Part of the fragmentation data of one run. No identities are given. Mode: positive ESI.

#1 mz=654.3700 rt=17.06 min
150.946/25, 152.938/35, 233.103/25
259.107/34, 285.037/43, 291.184/66
292.176/25, 335.209/44, 510.227/50
511.220/100, 597.355/46, 598.346/28
636.389/69, 637.358/87

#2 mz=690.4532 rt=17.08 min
184.112/15, 447.326/10, 505.414/11
549.533/15, 556.376/12, 587.513/51
599.459/18, 617.432/31, 634.401/16
654.385/12, 655.518/36, 672.345/100
673.386/72, 682.184/10

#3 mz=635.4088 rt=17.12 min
239.110/20, 252.144/21, 296.159/50
340.202/43, 396.277/29, 427.299/30
441.331/38, 471.320/67, 484.346/100
544.405/32, 559.395/27, 572.372/28
617.423/50, 618.419/67

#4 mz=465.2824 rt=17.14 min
167.103/2, 193.120/3, 195.093/2
237.095/6, 255.213/4, 353.292/14
363.164/4, 391.271/10, 409.218/8
419.268/5, 429.290/2, 437.279/100
447.308/17, 448.273/2

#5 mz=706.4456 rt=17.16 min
184.020/8, 235.076/9, 279.097/5
291.192/4, 305.217/10, 349.267/6
549.312/5, 615.374/7, 633.315/9
637.464/9, 655.438/8, 671.451/20
688.542/9, 689.495/100

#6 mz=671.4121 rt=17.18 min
219.108/3, 237.045/8, 259.128/7
293.112/7, 323.150/7, 379.241/21
395.202/3, 453.253/4, 559.320/4
615.355/100, 633.354/7, 635.438/6
653.402/26, 654.230/5

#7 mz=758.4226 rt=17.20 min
184.005/18, 289.172/5, 339.941/7
493.253/100, 503.016/2, 529.372/4
573.370/13, 617.672/2, 643.418/2
685.420/2, 705.420/2, 723.386/3
740.792/25, 741.470/98

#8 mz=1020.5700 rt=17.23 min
493.275/20, 494.305/27, 495.319/15
549.408/20, 550.439/44, 551.380/24
777.504/10, 778.450/59, 779.434/100
834.576/30, 835.580/89, 985.550/9
1002.548/9, 1003.647/55

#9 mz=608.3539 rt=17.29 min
150.947/21, 165.042/10, 194.984/5
209.046/8, 238.996/6, 253.062/7
283.026/29, 291.159/26, 327.076/6
335.219/11, 465.190/100, 552.341/10
590.277/4, 591.336/43

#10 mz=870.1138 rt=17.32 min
339.976/16, 468.176/1, 496.079/100
496.891/1, 514.082/9, 853.170/18

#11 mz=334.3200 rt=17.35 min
122.054/39, 123.048/12, 284.306/7
285.299/100, 286.281/5, 297.307/4
315.316/57, 316.297/3

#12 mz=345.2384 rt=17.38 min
233.075/17, 245.127/100, 261.238/3
288.247/2, 289.142/24, 299.208/4
303.200/3, 309.217/4, 313.211/25
315.197/18, 317.186/4, 326.257/7
327.210/52, 328.163/3

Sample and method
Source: Homo sapiens
MS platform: LTQ Orbitrap Velos
Preparation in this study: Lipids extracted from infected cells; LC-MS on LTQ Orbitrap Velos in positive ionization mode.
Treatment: icSARS-CoV infection
Method: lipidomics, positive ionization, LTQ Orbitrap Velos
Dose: MOI 5
Material: cells
Strain: 2B4
Time: 24 h post-infection
Dataset: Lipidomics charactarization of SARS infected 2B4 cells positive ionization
